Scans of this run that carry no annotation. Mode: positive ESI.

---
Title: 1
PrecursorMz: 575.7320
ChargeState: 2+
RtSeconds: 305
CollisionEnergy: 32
ions:
- [110.0714, 534]
- [112.0874, 155]
- [127.0861, 112]
- [141.1025, 146]
- [156.0769, 299]
- [169.0969, 144]
- [186.1240, 668]
- [214.1187, 247]
- [295.0494, 97]
- [369.1578, 92]
- [482.1368, 95]
- [517.2259, 119]
- [523.7261, 198]
- [524.2239, 120]
- [531.2269, 78]
- [553.2324, 276]
- [553.7330, 119]
- [566.7278, 174]
- [567.2261, 111]
- [575.7339, 1000]
- [581.2006, 94]
- [937.3564, 88]

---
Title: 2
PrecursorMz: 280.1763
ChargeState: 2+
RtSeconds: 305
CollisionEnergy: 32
ions:
- [72.0809, 1000]
- [84.0810, 148]
- [86.0968, 244]
- [90.0550, 565]
- [120.0815, 222]
- [129.1032, 275]
- [153.0744, 113]
- [183.1494, 136]
- [206.1526, 557]
- [212.6495, 204]
- [222.1229, 118]
- [235.1096, 124]
- [240.1329, 155]
- [249.1780, 626]
- [272.1813, 287]
- [283.0308, 135]
- [299.0621, 863]
- [334.2355, 336]
- [335.2040, 125]
- [353.2194, 236]
- [452.2874, 116]
- [489.3105, 146]

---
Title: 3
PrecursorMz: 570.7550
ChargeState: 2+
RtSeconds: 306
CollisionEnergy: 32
ions:
- [86.0964, 34]
- [110.0715, 170]
- [156.0783, 38]
- [178.0582, 84]
- [186.1250, 40]
- [239.1500, 35]
- [352.1960, 34]
- [364.1759, 36]
- [433.2046, 62]
- [437.7010, 47]
- [450.1939, 91]
- [493.2188, 67]
- [493.7173, 60]
- [502.2245, 231]
- [502.7243, 85]
- [560.7615, 50]
- [561.7484, 84]
- [562.2449, 116]
- [562.7393, 41]
- [570.7556, 1000]
- [663.3528, 57]
- [705.3728, 42]

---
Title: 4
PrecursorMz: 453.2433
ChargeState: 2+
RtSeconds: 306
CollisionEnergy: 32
ions:
- [70.0651, 198]
- [72.0810, 198]
- [84.0443, 161]
- [84.0812, 349]
- [86.0965, 512]
- [88.0393, 177]
- [110.0716, 758]
- [129.1017, 328]
- [130.0493, 130]
- [136.0758, 239]
- [141.0638, 101]
- [141.1023, 99]
- [147.0778, 131]
- [183.1126, 96]
- [201.1238, 1000]
- [202.1262, 91]
- [229.1174, 96]
- [234.1091, 108]
- [239.1484, 98]
- [412.1499, 100]
- [564.8040, 459]
- [565.3062, 275]

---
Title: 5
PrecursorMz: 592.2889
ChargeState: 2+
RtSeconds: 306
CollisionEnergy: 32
ions:
- [84.0447, 110]
- [84.0808, 106]
- [86.0969, 90]
- [110.0713, 585]
- [127.0870, 124]
- [129.1024, 157]
- [141.1024, 156]
- [169.0967, 84]
- [186.1236, 602]
- [214.1181, 230]
- [217.5475, 64]
- [225.0979, 55]
- [485.7333, 87]
- [539.7667, 59]
- [540.2566, 60]
- [583.2797, 73]
- [583.7816, 67]
- [592.2913, 1000]
- [756.3606, 160]
- [871.3816, 79]
- [941.4641, 56]
- [970.4451, 129]

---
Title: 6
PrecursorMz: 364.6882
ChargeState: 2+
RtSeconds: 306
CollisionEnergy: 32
ions:
- [60.9861, 43]
- [70.0289, 58]
- [70.0652, 1000]
- [86.0962, 72]
- [87.0551, 133]
- [88.0388, 111]
- [91.4768, 48]
- [141.4358, 47]
- [201.9515, 46]
- [229.1538, 246]
- [324.6572, 54]
- [386.1831, 47]
- [466.1703, 58]
- [472.2285, 86]
- [483.1963, 165]
- [500.2218, 292]
- [501.2113, 91]

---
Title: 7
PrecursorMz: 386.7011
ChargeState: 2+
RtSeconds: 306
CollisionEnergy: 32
ions:
- [54.8249, 78]
- [70.0654, 188]
- [72.0808, 396]
- [82.3782, 86]
- [84.0441, 128]
- [84.0806, 111]
- [86.0969, 150]
- [87.0548, 145]
- [102.0546, 179]
- [110.0718, 360]
- [112.0869, 168]
- [128.0703, 119]
- [156.0762, 140]
- [186.1240, 142]
- [222.6571, 108]
- [230.6369, 106]
- [257.4597, 81]
- [308.1678, 500]
- [337.1414, 77]
- [364.7079, 1000]
- [365.2072, 345]
- [380.8755, 126]

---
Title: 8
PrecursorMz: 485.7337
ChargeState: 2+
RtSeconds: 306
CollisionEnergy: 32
ions:
- [70.0651, 176]
- [72.0811, 324]
- [84.0442, 176]
- [84.0806, 189]
- [86.0962, 166]
- [101.0709, 103]
- [110.0715, 1000]
- [129.1020, 176]
- [136.0753, 229]
- [239.1508, 208]
- [247.1057, 160]
- [256.1743, 96]
- [312.1668, 114]
- [369.6802, 109]
- [378.6848, 369]
- [419.2125, 168]
- [433.2091, 133]
- [476.7275, 166]
- [477.2305, 106]
- [481.2512, 141]
- [481.5047, 117]
- [485.7327, 790]

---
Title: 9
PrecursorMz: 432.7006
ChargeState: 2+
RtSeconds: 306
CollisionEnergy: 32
ions:
- [70.0287, 16]
- [70.0654, 87]
- [72.0809, 48]
- [84.0445, 16]
- [86.0964, 27]
- [87.0552, 40]
- [108.1674, 17]
- [110.0715, 112]
- [156.0768, 17]
- [201.1245, 43]
- [229.1566, 25]
- [326.1651, 34]
- [366.1023, 48]
- [367.6459, 19]
- [376.1581, 150]
- [376.6583, 35]
- [419.2111, 17]
- [424.1890, 63]
- [424.6871, 18]
- [432.7002, 1000]
- [499.2985, 40]
- [842.3964, 24]

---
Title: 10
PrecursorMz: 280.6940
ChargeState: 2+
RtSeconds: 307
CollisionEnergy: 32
ions:
- [72.0809, 587]
- [90.0552, 47]
- [110.0715, 62]
- [120.0810, 58]
- [162.1273, 32]
- [166.0862, 45]
- [221.0189, 36]
- [235.1055, 43]
- [248.9691, 50]
- [249.1784, 555]
- [249.6795, 152]
- [265.0230, 51]
- [266.9957, 33]
- [272.1799, 237]
- [272.6855, 69]
- [280.6934, 183]
- [283.0300, 153]
- [299.0616, 1000]
- [334.2376, 321]
- [335.2393, 44]
- [489.3095, 147]
- [490.3177, 35]

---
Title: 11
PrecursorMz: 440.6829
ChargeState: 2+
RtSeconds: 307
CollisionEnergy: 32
ions:
- [70.0654, 141]
- [72.0810, 58]
- [84.0450, 69]
- [84.0808, 87]
- [86.0969, 113]
- [110.0714, 192]
- [129.1028, 53]
- [201.1257, 87]
- [254.1262, 172]
- [267.0399, 51]
- [284.0682, 98]
- [309.1264, 60]
- [358.1219, 54]
- [364.1184, 145]
- [375.1434, 81]
- [382.1343, 55]
- [384.1457, 97]
- [423.1682, 88]
- [431.6745, 292]
- [432.1770, 177]
- [440.6824, 1000]
- [517.2469, 60]

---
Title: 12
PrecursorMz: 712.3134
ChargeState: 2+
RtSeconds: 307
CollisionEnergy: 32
ions:
- [101.0709, 236]
- [106.0500, 160]
- [110.0715, 185]
- [129.1023, 317]
- [175.0734, 123]
- [193.0828, 368]
- [216.0972, 218]
- [239.1516, 119]
- [240.1373, 122]
- [247.0930, 306]
- [275.0882, 176]
- [303.1322, 152]
- [355.1648, 147]
- [518.2112, 127]
- [659.7864, 158]
- [694.3087, 99]
- [702.3303, 142]
- [702.8270, 1000]
- [703.3168, 463]
- [703.8053, 149]
- [1016.4622, 225]
- [1017.4557, 97]

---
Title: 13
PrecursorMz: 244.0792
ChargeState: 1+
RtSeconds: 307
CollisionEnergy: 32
ions:
- [83.8693, 24]
- [85.0287, 36]
- [124.1653, 25]
- [185.9098, 49]
- [198.0572, 40]
- [203.9202, 29]
- [226.0674, 107]
- [229.9275, 73]
- [230.0016, 39]
- [244.0777, 1000]

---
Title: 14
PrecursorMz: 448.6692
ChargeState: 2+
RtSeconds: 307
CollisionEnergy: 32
ions:
- [70.0651, 554]
- [72.0808, 171]
- [84.0448, 264]
- [84.0810, 399]
- [86.0965, 305]
- [87.0564, 131]
- [101.0704, 125]
- [102.0553, 140]
- [110.0713, 713]
- [129.1023, 259]
- [229.1572, 432]
- [254.1246, 199]
- [308.0449, 172]
- [334.5966, 266]
- [380.0989, 173]
- [392.1237, 195]
- [404.6455, 322]
- [425.6695, 155]
- [431.1554, 141]
- [440.1533, 215]
- [448.6671, 1000]
- [517.2415, 165]

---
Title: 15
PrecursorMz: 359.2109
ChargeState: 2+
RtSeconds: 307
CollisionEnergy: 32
ions:
- [56.0498, 146]
- [72.0810, 664]
- [74.0600, 685]
- [76.0393, 247]
- [84.0446, 413]
- [84.0809, 645]
- [86.0963, 343]
- [120.0806, 160]
- [129.1025, 945]
- [140.0708, 161]
- [147.0768, 1000]
- [183.1504, 130]
- [185.0922, 128]
- [203.1020, 548]
- [231.0987, 254]
- [240.1344, 205]
- [272.1797, 307]
- [307.6954, 341]
- [308.2000, 128]
- [472.2743, 193]
- [487.3308, 251]
- [571.3420, 187]

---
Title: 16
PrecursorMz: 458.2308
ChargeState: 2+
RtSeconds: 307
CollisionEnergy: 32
ions:
- [70.0653, 640]
- [72.0811, 375]
- [84.0445, 973]
- [84.0807, 688]
- [86.0970, 786]
- [101.0716, 255]
- [102.0551, 353]
- [110.0717, 1000]
- [129.1023, 736]
- [129.3304, 164]
- [130.1048, 173]
- [136.0759, 371]
- [141.0665, 199]
- [190.8013, 179]
- [477.2386, 302]
- [766.3523, 177]

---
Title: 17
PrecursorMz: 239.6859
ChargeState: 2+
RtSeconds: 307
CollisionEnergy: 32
ions:
- [58.0654, 103]
- [72.0809, 85]
- [81.0698, 82]
- [84.0806, 99]
- [89.0597, 189]
- [131.1180, 81]
- [133.0853, 98]
- [166.1241, 90]
- [181.9167, 181]
- [206.9571, 92]
- [209.0676, 132]
- [211.0291, 95]
- [213.1606, 362]
- [213.6657, 123]
- [222.1669, 598]
- [222.6710, 227]
- [224.9672, 192]
- [225.0470, 1000]
- [226.0490, 169]
- [227.0229, 319]
- [230.6816, 238]
- [302.8031, 101]

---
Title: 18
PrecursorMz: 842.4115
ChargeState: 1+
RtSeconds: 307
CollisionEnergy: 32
ions:
- [70.0652, 442]
- [87.0556, 132]
- [229.0977, 160]
- [229.1534, 211]
- [842.4200, 1000]

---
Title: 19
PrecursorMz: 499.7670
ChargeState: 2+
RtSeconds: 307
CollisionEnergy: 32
ions:
- [70.0654, 315]
- [72.0813, 175]
- [84.0445, 332]
- [84.0808, 439]
- [86.0966, 392]
- [88.0389, 113]
- [101.0705, 153]
- [102.0548, 126]
- [110.0714, 719]
- [112.0871, 126]
- [116.0709, 1000]
- [129.0658, 111]
- [129.1023, 442]
- [428.2337, 116]
- [433.7232, 135]
- [442.2317, 127]
- [490.2200, 193]
- [490.7182, 176]
- [499.7657, 293]
- [516.2941, 421]
- [610.8010, 132]
- [883.4548, 149]

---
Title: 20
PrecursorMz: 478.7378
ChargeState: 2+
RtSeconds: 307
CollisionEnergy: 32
ions:
- [70.0651, 84]
- [72.0807, 161]
- [74.0599, 138]
- [84.0447, 342]
- [84.0804, 224]
- [86.0961, 246]
- [88.0395, 107]
- [91.0544, 79]
- [110.0716, 1000]
- [112.1120, 325]
- [129.1014, 206]
- [129.1393, 292]
- [136.0754, 373]
- [156.0764, 83]
- [158.0925, 66]
- [201.1247, 153]
- [237.1275, 77]
- [301.1306, 85]
- [317.2112, 76]
- [350.2308, 331]
- [404.2767, 253]
- [474.2514, 67]

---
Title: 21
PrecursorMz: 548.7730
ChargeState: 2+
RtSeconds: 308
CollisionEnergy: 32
ions:
- [84.0441, 97]
- [86.0968, 76]
- [87.0553, 90]
- [88.0393, 104]
- [101.0681, 81]
- [110.0712, 590]
- [112.0875, 82]
- [127.0861, 173]
- [141.1020, 203]
- [156.0777, 358]
- [169.0971, 137]
- [186.1241, 915]
- [187.1065, 163]
- [214.1173, 311]
- [335.1654, 81]
- [402.1712, 84]
- [442.2159, 163]
- [532.2628, 134]
- [548.7719, 1000]
- [669.3236, 267]
- [784.3538, 188]
- [883.4195, 294]

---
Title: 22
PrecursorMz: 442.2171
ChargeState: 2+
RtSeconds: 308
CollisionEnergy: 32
ions:
- [70.0649, 39]
- [72.0808, 506]
- [86.0957, 38]
- [110.0715, 512]
- [112.0866, 36]
- [156.0769, 399]
- [187.1081, 60]
- [215.1014, 71]
- [239.1514, 75]
- [241.1308, 48]
- [267.1084, 55]
- [312.1645, 53]
- [335.1696, 678]
- [335.6703, 162]
- [392.6810, 67]
- [419.2114, 41]
- [442.2156, 1000]
- [486.2678, 70]
- [514.2596, 71]
- [532.2613, 61]
- [669.3389, 42]
- [728.3496, 47]

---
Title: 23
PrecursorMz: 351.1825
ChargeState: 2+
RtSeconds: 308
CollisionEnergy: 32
ions:
- [70.0653, 98]
- [71.0496, 29]
- [84.0447, 42]
- [86.0967, 70]
- [112.0863, 66]
- [115.0873, 42]
- [166.1141, 60]
- [175.1198, 40]
- [212.0555, 20]
- [222.6578, 55]
- [230.6385, 33]
- [287.1779, 58]
- [288.2040, 25]
- [294.6406, 579]
- [295.1420, 114]
- [298.6572, 27]
- [303.6501, 21]
- [312.6540, 21]
- [321.6579, 80]
- [336.9313, 22]
- [351.1838, 1000]
- [432.1738, 25]

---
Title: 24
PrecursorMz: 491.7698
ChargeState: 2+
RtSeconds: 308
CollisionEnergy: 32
ions:
- [70.0653, 176]
- [84.0808, 193]
- [86.0965, 126]
- [116.0707, 1000]
- [117.0749, 39]
- [129.1024, 435]
- [152.1436, 42]
- [186.0874, 49]
- [195.1125, 39]
- [222.1236, 49]
- [229.1546, 71]
- [240.1344, 109]
- [411.7273, 39]
- [420.2392, 149]
- [420.7388, 56]
- [425.7266, 50]
- [434.2368, 127]
- [434.7376, 56]
- [491.7689, 397]
- [754.3818, 56]
- [867.4683, 155]
- [868.4734, 58]

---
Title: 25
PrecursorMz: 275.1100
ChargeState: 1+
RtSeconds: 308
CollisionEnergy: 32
ions:
- [217.1046, 55]
- [275.1101, 1000]

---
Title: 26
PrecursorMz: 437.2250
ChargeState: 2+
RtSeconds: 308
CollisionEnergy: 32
ions:
- [70.0652, 76]
- [84.0445, 117]
- [86.0967, 60]
- [102.0548, 60]
- [112.0870, 62]
- [128.0713, 49]
- [166.1137, 52]
- [175.1194, 54]
- [185.0922, 191]
- [213.0873, 55]
- [222.6560, 87]
- [230.6351, 61]
- [287.1775, 128]
- [336.6748, 406]
- [337.1756, 111]
- [351.6974, 52]
- [358.6886, 91]
- [393.2168, 1000]
- [393.7180, 299]
- [415.2301, 547]
- [415.7319, 184]
- [556.3198, 47]

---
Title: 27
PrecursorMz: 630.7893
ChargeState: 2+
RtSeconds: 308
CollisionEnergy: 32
ions:
- [101.0710, 542]
- [106.0503, 371]
- [110.0716, 307]
- [129.1025, 434]
- [157.0611, 205]
- [175.0716, 387]
- [193.0823, 1000]
- [209.0549, 259]
- [216.0984, 369]
- [227.0659, 465]
- [284.0867, 371]
- [303.1306, 192]
- [337.1508, 312]
- [355.1611, 531]
- [383.1572, 569]
- [578.2755, 236]
- [613.2786, 202]
- [621.7820, 270]
- [754.3331, 400]
- [853.4072, 502]
- [854.4062, 186]
- [1068.5267, 217]

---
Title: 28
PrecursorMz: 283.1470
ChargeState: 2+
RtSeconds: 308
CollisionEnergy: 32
ions:
- [85.0285, 157]
- [110.0714, 209]
- [156.0770, 49]
- [184.1280, 74]
- [198.1277, 53]
- [205.1338, 1000]
- [205.6351, 250]
- [219.1306, 191]
- [228.1366, 284]
- [228.6388, 67]
- [237.1421, 80]
- [242.1334, 201]
- [242.6380, 59]
- [260.1445, 983]
- [260.6470, 271]
- [265.1349, 58]
- [268.9254, 71]
- [268.9817, 74]
- [283.1496, 682]
- [285.0106, 366]
- [301.0593, 267]
- [371.2394, 47]

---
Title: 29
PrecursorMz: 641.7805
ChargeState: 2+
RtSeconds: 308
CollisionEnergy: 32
ions:
- [101.0710, 162]
- [102.0552, 130]
- [110.0714, 323]
- [129.1019, 181]
- [130.0496, 106]
- [136.0758, 102]
- [140.0710, 91]
- [147.0765, 121]
- [185.1651, 430]
- [213.1594, 133]
- [231.0991, 91]
- [641.7808, 1000]
- [717.8624, 273]
- [741.1074, 102]
- [745.3605, 481]
- [745.6183, 494]
- [749.8702, 294]
- [766.3720, 165]
- [778.1415, 155]
- [799.4134, 115]
- [923.1199, 99]
- [956.8016, 79]

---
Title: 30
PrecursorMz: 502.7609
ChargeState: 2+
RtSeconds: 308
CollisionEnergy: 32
ions:
- [70.0653, 129]
- [72.0808, 232]
- [84.0445, 211]
- [84.0809, 143]
- [86.0964, 83]
- [101.0710, 63]
- [102.0551, 63]
- [110.0718, 96]
- [110.0966, 92]
- [116.0707, 365]
- [129.1023, 283]
- [226.0769, 82]
- [336.1664, 63]
- [337.1511, 156]
- [390.2129, 63]
- [431.2313, 142]
- [445.2285, 169]
- [477.2426, 284]
- [478.2484, 100]
- [478.7418, 74]
- [502.7608, 1000]
- [861.4512, 77]

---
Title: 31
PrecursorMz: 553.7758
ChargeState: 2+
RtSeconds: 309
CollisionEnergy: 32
ions:
- [80.9479, 50]
- [84.0449, 173]
- [84.0810, 105]
- [86.0966, 108]
- [101.0712, 70]
- [102.0550, 88]
- [110.0715, 454]
- [112.1120, 50]
- [129.1024, 147]
- [129.1383, 52]
- [130.0497, 70]
- [136.0755, 105]
- [147.0781, 48]
- [187.1451, 102]
- [201.1214, 69]
- [203.2234, 47]
- [488.2270, 60]
- [497.2339, 137]
- [524.7512, 45]
- [549.0182, 44]
- [553.7745, 1000]
- [660.2792, 53]

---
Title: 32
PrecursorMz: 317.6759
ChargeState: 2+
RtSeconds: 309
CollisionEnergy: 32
ions:
- [81.0697, 50]
- [84.0445, 160]
- [86.0599, 58]
- [110.0717, 267]
- [130.0502, 461]
- [153.0408, 287]
- [156.0768, 222]
- [185.0959, 53]
- [203.6287, 171]
- [226.6305, 88]
- [245.1461, 79]
- [254.1530, 54]
- [268.1512, 64]
- [277.1550, 51]
- [285.6668, 74]
- [291.1514, 56]
- [294.6724, 333]
- [295.1747, 152]
- [308.6717, 84]
- [317.6757, 1000]
- [350.2358, 132]
- [505.2971, 55]

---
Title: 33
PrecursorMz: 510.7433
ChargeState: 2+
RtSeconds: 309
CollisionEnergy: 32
ions:
- [84.0442, 79]
- [84.0812, 84]
- [87.0553, 37]
- [88.0389, 39]
- [110.0718, 100]
- [129.1025, 103]
- [382.6730, 45]
- [396.6699, 91]
- [405.6752, 64]
- [430.2135, 49]
- [439.2148, 115]
- [453.2144, 59]
- [453.7156, 45]
- [462.2169, 175]
- [462.7196, 55]
- [495.7359, 47]
- [499.5871, 56]
- [501.7367, 82]
- [502.2325, 41]
- [510.7439, 1000]
- [645.3477, 90]
- [714.3662, 45]

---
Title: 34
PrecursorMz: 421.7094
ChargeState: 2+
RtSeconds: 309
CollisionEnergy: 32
ions:
- [70.0652, 844]
- [72.0811, 236]
- [84.0442, 411]
- [84.0808, 329]
- [86.0969, 151]
- [87.0552, 208]
- [88.0394, 198]
- [91.1447, 134]
- [102.0553, 160]
- [110.0715, 1000]
- [112.0890, 150]
- [129.1024, 299]
- [195.0872, 131]
- [213.1224, 591]
- [215.7561, 144]
- [229.1543, 378]
- [302.8049, 156]
- [303.9516, 146]
- [404.2868, 130]
- [412.7063, 162]
- [571.5129, 133]
- [614.2768, 224]

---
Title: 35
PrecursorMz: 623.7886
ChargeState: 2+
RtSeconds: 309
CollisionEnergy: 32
ions:
- [86.0964, 763]
- [101.0708, 383]
- [102.0548, 164]
- [110.0715, 1000]
- [129.1024, 582]
- [130.0498, 233]
- [131.1190, 137]
- [136.0752, 256]
- [139.0869, 147]
- [147.0768, 196]
- [203.1016, 145]
- [216.1047, 123]
- [226.1187, 151]
- [231.0962, 169]
- [584.9148, 149]
- [623.7971, 411]
- [691.3399, 149]
- [718.0999, 344]
- [718.3578, 249]
- [718.6027, 177]
- [760.7057, 123]
- [852.8700, 164]

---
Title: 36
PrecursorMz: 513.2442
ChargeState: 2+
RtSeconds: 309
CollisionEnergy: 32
ions:
- [72.0805, 255]
- [84.0443, 386]
- [84.0811, 534]
- [86.0962, 339]
- [93.6787, 184]
- [100.0378, 172]
- [110.0715, 868]
- [129.1029, 580]
- [132.8456, 188]
- [136.0758, 286]
- [191.5201, 166]
- [201.1246, 201]
- [302.7889, 197]
- [383.4763, 205]
- [465.2184, 316]
- [513.2423, 666]
- [633.2010, 188]
- [900.9216, 183]
- [1004.5157, 1000]

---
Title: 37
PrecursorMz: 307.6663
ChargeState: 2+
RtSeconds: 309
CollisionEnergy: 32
ions:
- [70.0653, 1000]
- [71.0689, 31]
- [86.0966, 46]
- [88.0394, 97]
- [183.1503, 26]
- [209.1023, 51]
- [219.6082, 69]
- [229.1561, 114]
- [243.1575, 23]
- [255.1077, 182]
- [271.1534, 26]
- [272.1348, 171]
- [276.1492, 25]
- [299.1490, 25]
- [341.1575, 57]
- [358.1840, 86]
- [369.1554, 23]
- [386.1782, 612]
- [386.2919, 25]
- [387.1802, 94]
- [510.2682, 25]

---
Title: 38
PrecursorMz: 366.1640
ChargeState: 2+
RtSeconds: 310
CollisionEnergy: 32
ions:
- [70.0652, 158]
- [72.0809, 1000]
- [84.0446, 367]
- [87.0552, 172]
- [102.0545, 196]
- [110.0717, 588]
- [127.0871, 268]
- [141.1026, 139]
- [154.0492, 342]
- [156.0771, 520]
- [186.1223, 426]
- [235.1067, 129]
- [251.1432, 133]
- [267.0562, 132]
- [335.1694, 672]
- [335.6685, 139]
- [354.8301, 239]
- [392.6814, 320]
- [393.1892, 135]
- [433.2040, 374]
- [442.2179, 442]
- [442.7185, 131]

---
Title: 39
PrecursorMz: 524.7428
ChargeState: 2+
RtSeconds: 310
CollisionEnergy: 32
ions:
- [84.0447, 57]
- [84.0810, 63]
- [86.0964, 46]
- [88.0395, 28]
- [110.0714, 135]
- [129.1028, 70]
- [133.0603, 28]
- [136.0755, 46]
- [160.0341, 59]
- [509.7411, 110]
- [510.2392, 47]
- [515.7321, 56]
- [518.5883, 43]
- [518.9270, 37]
- [524.7434, 1000]
- [635.3211, 26]
- [657.3095, 27]
- [718.3492, 25]
- [831.4414, 28]
- [996.4758, 44]
- [1026.5022, 59]
- [1027.4968, 32]

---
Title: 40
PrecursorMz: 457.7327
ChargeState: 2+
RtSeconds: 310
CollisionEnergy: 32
ions:
- [70.0653, 412]
- [72.0807, 832]
- [84.0446, 846]
- [84.0809, 1000]
- [86.0964, 752]
- [101.0707, 249]
- [102.0546, 488]
- [106.0493, 438]
- [110.0720, 709]
- [120.0806, 584]
- [121.0839, 196]
- [126.0917, 512]
- [129.1025, 982]
- [130.0503, 360]
- [136.0757, 325]
- [147.0767, 334]
- [239.1541, 258]
- [240.1360, 250]
- [270.1080, 272]
- [363.1617, 305]
- [489.2634, 203]
- [555.7598, 401]

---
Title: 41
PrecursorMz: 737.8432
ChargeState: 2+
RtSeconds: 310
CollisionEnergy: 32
ions:
- [128.0692, 32]
- [129.1023, 81]
- [185.0924, 219]
- [213.0873, 77]
- [240.1342, 29]
- [355.1643, 30]
- [385.1362, 45]
- [477.2421, 54]
- [552.2957, 76]
- [552.7949, 33]
- [565.3020, 30]
- [576.3110, 95]
- [609.8069, 50]
- [610.3089, 32]
- [691.3389, 83]
- [707.3386, 31]
- [715.8514, 1000]
- [716.3431, 614]
- [716.8275, 186]
- [737.8525, 29]
- [819.4312, 54]
- [947.4930, 50]

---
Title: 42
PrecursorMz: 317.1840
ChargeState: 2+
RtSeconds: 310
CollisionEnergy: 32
ions:
- [84.0443, 106]
- [84.0809, 179]
- [86.0600, 73]
- [110.0714, 168]
- [130.0501, 380]
- [152.0551, 162]
- [153.0407, 1000]
- [153.0665, 93]
- [156.0778, 148]
- [191.1486, 138]
- [200.1549, 197]
- [203.6280, 129]
- [245.1493, 89]
- [268.1521, 86]
- [276.6679, 155]
- [279.1797, 89]
- [285.6718, 92]
- [294.6721, 394]
- [436.3040, 82]
- [445.3049, 100]
- [463.3153, 165]
- [481.3275, 203]

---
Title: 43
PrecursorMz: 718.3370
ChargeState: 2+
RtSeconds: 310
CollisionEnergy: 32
ions:
- [101.0711, 70]
- [110.0718, 149]
- [129.1025, 181]
- [136.0761, 44]
- [203.1010, 105]
- [231.0988, 72]
- [239.1524, 45]
- [355.1649, 44]
- [358.0880, 64]
- [477.2416, 78]
- [552.2912, 83]
- [576.3118, 97]
- [691.3331, 117]
- [693.3209, 84]
- [701.8489, 229]
- [702.3263, 1000]
- [702.8170, 401]
- [713.6005, 51]
- [786.0789, 79]
- [819.4354, 78]
- [853.7694, 54]
- [947.4735, 67]

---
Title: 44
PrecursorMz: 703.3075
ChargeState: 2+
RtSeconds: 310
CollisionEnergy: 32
ions:
- [101.0708, 449]
- [106.0498, 246]
- [110.0712, 397]
- [129.1022, 633]
- [136.0750, 156]
- [175.0716, 219]
- [185.0925, 1000]
- [193.0832, 645]
- [199.0727, 142]
- [213.0871, 550]
- [216.0982, 277]
- [222.1271, 167]
- [239.1481, 216]
- [240.1370, 314]
- [303.1300, 165]
- [355.1607, 205]
- [454.2190, 142]
- [576.3083, 170]
- [698.5608, 167]
- [750.3441, 160]
- [855.3827, 183]
- [954.4690, 270]

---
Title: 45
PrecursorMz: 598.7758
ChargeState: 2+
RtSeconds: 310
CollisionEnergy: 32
ions:
- [84.0445, 401]
- [84.0814, 198]
- [86.0966, 172]
- [101.0713, 154]
- [106.0498, 97]
- [110.0718, 560]
- [119.0501, 89]
- [126.0553, 235]
- [129.1030, 406]
- [136.0758, 1000]
- [138.0541, 187]
- [144.0664, 199]
- [147.0768, 83]
- [186.0779, 136]
- [201.1248, 156]
- [204.0875, 148]
- [221.0943, 154]
- [496.7212, 240]
- [497.2231, 102]
- [532.2548, 201]
- [532.7527, 85]
- [992.4171, 117]

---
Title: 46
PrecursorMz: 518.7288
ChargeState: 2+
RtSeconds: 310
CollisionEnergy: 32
ions:
- [72.0808, 141]
- [84.0453, 333]
- [84.0809, 499]
- [86.0966, 520]
- [101.0717, 92]
- [110.0716, 585]
- [116.0707, 285]
- [129.1025, 1000]
- [136.0766, 133]
- [147.0759, 93]
- [201.1252, 102]
- [240.1342, 204]
- [347.1398, 112]
- [461.1956, 130]
- [500.7178, 118]
- [503.1855, 90]
- [509.7285, 321]
- [510.2376, 155]
- [512.9244, 90]
- [518.7353, 498]
- [593.3000, 140]
- [643.2761, 221]

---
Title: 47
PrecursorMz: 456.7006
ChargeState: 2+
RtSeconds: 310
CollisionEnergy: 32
ions:
- [70.0654, 471]
- [72.0809, 567]
- [82.0291, 187]
- [84.0445, 834]
- [84.0805, 617]
- [86.0968, 626]
- [101.0713, 262]
- [102.0554, 296]
- [106.0501, 808]
- [110.0711, 673]
- [120.0809, 1000]
- [126.0918, 230]
- [128.0348, 175]
- [129.1018, 878]
- [130.0505, 260]
- [136.0761, 942]
- [147.0766, 294]
- [156.0769, 212]
- [185.0944, 268]
- [201.1216, 168]
- [612.3055, 258]
- [618.2791, 164]

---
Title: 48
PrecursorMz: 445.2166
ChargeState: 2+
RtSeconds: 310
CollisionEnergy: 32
ions:
- [67.6011, 162]
- [72.0810, 351]
- [84.0446, 426]
- [84.0816, 449]
- [86.0966, 472]
- [110.0722, 1000]
- [129.1032, 527]
- [130.0872, 199]
- [156.0790, 257]
- [186.1937, 176]
- [201.1229, 333]
- [302.7795, 178]

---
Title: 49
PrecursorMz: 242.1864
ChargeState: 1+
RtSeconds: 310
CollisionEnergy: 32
ions:
- [55.9349, 75]
- [70.0656, 30]
- [144.1022, 61]
- [165.9004, 29]
- [168.9274, 37]
- [183.9126, 1000]
- [185.9264, 58]
- [196.9203, 102]
- [201.9231, 335]
- [203.9396, 79]
- [209.9262, 26]
- [211.9076, 38]
- [213.9238, 52]
- [214.9317, 52]
- [219.9350, 58]
- [227.9384, 340]
- [228.0202, 36]
- [229.0030, 54]
- [229.9180, 101]
- [230.0012, 35]
- [242.1841, 43]

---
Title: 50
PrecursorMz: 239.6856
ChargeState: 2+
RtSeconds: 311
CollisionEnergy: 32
ions:
- [81.0703, 89]
- [84.0813, 47]
- [89.0599, 1000]
- [90.0637, 51]
- [99.0811, 69]
- [112.1132, 53]
- [133.0863, 564]
- [151.0986, 40]
- [152.0717, 49]
- [177.1124, 57]
- [181.9183, 71]
- [207.0334, 47]
- [209.0676, 56]
- [213.1632, 92]
- [222.1677, 148]
- [222.6703, 59]
- [224.9671, 70]
- [225.0430, 447]
- [226.0494, 76]
- [227.0222, 121]
- [230.6812, 65]
- [242.0389, 51]

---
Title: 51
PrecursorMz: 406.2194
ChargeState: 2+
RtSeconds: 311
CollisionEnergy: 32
ions:
- [84.0808, 46]
- [86.0966, 341]
- [88.0396, 62]
- [110.0715, 469]
- [129.1026, 53]
- [141.1027, 84]
- [147.1128, 57]
- [156.0770, 76]
- [156.1029, 73]
- [183.1126, 77]
- [201.1236, 1000]
- [202.1267, 69]
- [229.1178, 120]
- [251.1503, 37]
- [266.1606, 85]
- [284.1718, 117]
- [348.7077, 55]
- [406.2187, 147]
- [437.2182, 49]
- [468.2915, 37]
- [583.3199, 261]
- [584.3271, 66]

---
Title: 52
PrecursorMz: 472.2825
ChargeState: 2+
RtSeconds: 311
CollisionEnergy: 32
ions:
- [70.0653, 200]
- [72.0810, 275]
- [84.0444, 185]
- [84.0809, 302]
- [86.0966, 1000]
- [87.1004, 48]
- [101.0710, 95]
- [105.0663, 64]
- [110.0717, 275]
- [129.1024, 356]
- [130.0509, 114]
- [136.0767, 78]
- [147.0768, 186]
- [185.1651, 732]
- [186.1256, 57]
- [186.1685, 46]
- [213.1602, 273]
- [216.0967, 109]
- [239.1513, 54]
- [585.3457, 88]
- [731.4061, 326]
- [732.4056, 76]

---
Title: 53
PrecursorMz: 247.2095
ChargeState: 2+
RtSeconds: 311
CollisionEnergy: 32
ions:
- [58.0653, 59]
- [60.0811, 105]
- [61.0842, 35]
- [84.0807, 72]
- [85.0285, 1000]
- [85.0647, 26]
- [86.0319, 496]
- [112.1123, 82]
- [130.1118, 32]
- [144.1055, 28]
- [145.1054, 30]
- [187.0967, 123]
- [188.1002, 340]
- [210.1661, 30]
- [238.6963, 307]
- [239.1974, 67]
- [365.2796, 88]
- [436.3475, 21]

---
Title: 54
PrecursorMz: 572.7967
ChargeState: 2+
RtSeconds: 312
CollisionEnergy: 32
ions:
- [84.0444, 469]
- [84.0809, 581]
- [86.0968, 456]
- [101.0716, 197]
- [110.0713, 1000]
- [116.0703, 880]
- [129.1032, 598]
- [136.0765, 341]
- [186.0873, 149]
- [187.1462, 189]
- [201.1248, 159]
- [498.2808, 218]
- [506.2522, 181]
- [524.7753, 370]
- [525.2709, 269]
- [530.7754, 194]
- [531.2632, 143]
- [545.7833, 306]
- [546.2789, 170]
- [554.7809, 169]
- [563.7905, 956]
- [564.2902, 350]

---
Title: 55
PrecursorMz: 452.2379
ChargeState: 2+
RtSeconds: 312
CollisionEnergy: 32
ions:
- [70.0652, 902]
- [72.0800, 83]
- [84.0443, 300]
- [84.0809, 962]
- [86.0966, 666]
- [101.0710, 152]
- [110.0715, 1000]
- [111.0742, 84]
- [120.0807, 247]
- [129.1021, 700]
- [130.0503, 90]
- [145.0607, 116]
- [156.0766, 618]
- [186.0894, 102]
- [187.1441, 113]
- [201.1210, 110]
- [235.1184, 99]
- [240.1311, 93]
- [267.1083, 153]
- [436.2181, 86]
- [443.7193, 179]
- [452.2365, 929]

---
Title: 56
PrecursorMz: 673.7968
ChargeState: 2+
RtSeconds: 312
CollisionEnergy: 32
ions:
- [101.0713, 27]
- [102.0548, 35]
- [110.0710, 62]
- [119.0490, 27]
- [129.1027, 52]
- [130.0504, 36]
- [136.0757, 317]
- [147.0772, 55]
- [187.0727, 27]
- [221.0924, 50]
- [234.1063, 39]
- [256.0886, 47]
- [355.1599, 48]
- [478.2799, 38]
- [487.1465, 36]
- [550.2751, 32]
- [594.8159, 35]
- [621.2878, 28]
- [665.2899, 57]
- [673.7974, 1000]
- [882.4219, 57]
- [997.4301, 44]

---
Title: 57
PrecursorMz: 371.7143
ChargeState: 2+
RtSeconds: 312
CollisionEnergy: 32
ions:
- [70.0652, 200]
- [71.5822, 165]
- [84.0815, 230]
- [86.0975, 155]
- [129.1019, 237]
- [287.1708, 174]
- [315.1701, 391]
- [371.7123, 1000]
- [408.0465, 175]
- [675.2821, 202]

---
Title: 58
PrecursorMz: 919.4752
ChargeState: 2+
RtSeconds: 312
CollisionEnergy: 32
ions:
- [129.1023, 71]
- [187.1440, 63]
- [197.1290, 70]
- [215.1394, 59]
- [216.0989, 29]
- [261.1561, 39]
- [295.1403, 26]
- [310.2129, 27]
- [332.1951, 36]
- [675.3802, 27]
- [746.8693, 23]
- [747.3551, 33]
- [755.8697, 189]
- [756.3595, 111]
- [756.8488, 30]
- [812.4238, 61]
- [910.4601, 35]
- [910.9529, 51]
- [911.4509, 28]
- [919.4637, 1000]
- [1510.6902, 58]
- [1511.6865, 35]

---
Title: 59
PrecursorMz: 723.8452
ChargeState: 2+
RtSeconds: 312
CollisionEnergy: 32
ions:
- [100.0393, 28]
- [101.0714, 59]
- [102.0551, 76]
- [110.0715, 112]
- [126.0915, 43]
- [129.1032, 92]
- [145.0602, 29]
- [216.0985, 28]
- [229.0794, 37]
- [355.1693, 56]
- [390.2039, 40]
- [401.1334, 34]
- [477.2474, 84]
- [478.2457, 30]
- [552.2947, 80]
- [576.3115, 94]
- [609.8031, 25]
- [691.3401, 85]
- [715.3414, 26]
- [723.8452, 1000]
- [819.4549, 55]
- [947.4802, 39]

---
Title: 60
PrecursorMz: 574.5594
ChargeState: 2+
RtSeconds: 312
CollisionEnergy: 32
ions:
- [84.0446, 306]
- [84.0809, 1000]
- [86.0966, 896]
- [101.0712, 261]
- [110.0716, 451]
- [129.0697, 117]
- [129.1024, 938]
- [157.0974, 125]
- [197.1651, 121]
- [216.0980, 118]
- [240.1431, 120]
- [453.2833, 158]
- [471.2935, 224]
- [535.9385, 113]
- [565.2805, 119]
- [570.9576, 305]
- [571.2850, 300]
- [571.6140, 139]
- [584.3787, 392]
- [585.3830, 118]
- [855.9286, 132]
- [856.4257, 129]

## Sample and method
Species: Homo sapiens
Acquired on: Thermo Q Exactive HF-X Orbitrap
Clinical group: low semen quality
Material: seminal plasma
Birth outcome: Live birth
This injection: chromatography: Reversed phase; Acquity UPLC HSS T3 C18 (100 x 2.1mm, 1.8um); seminal quality: LSQ
Study: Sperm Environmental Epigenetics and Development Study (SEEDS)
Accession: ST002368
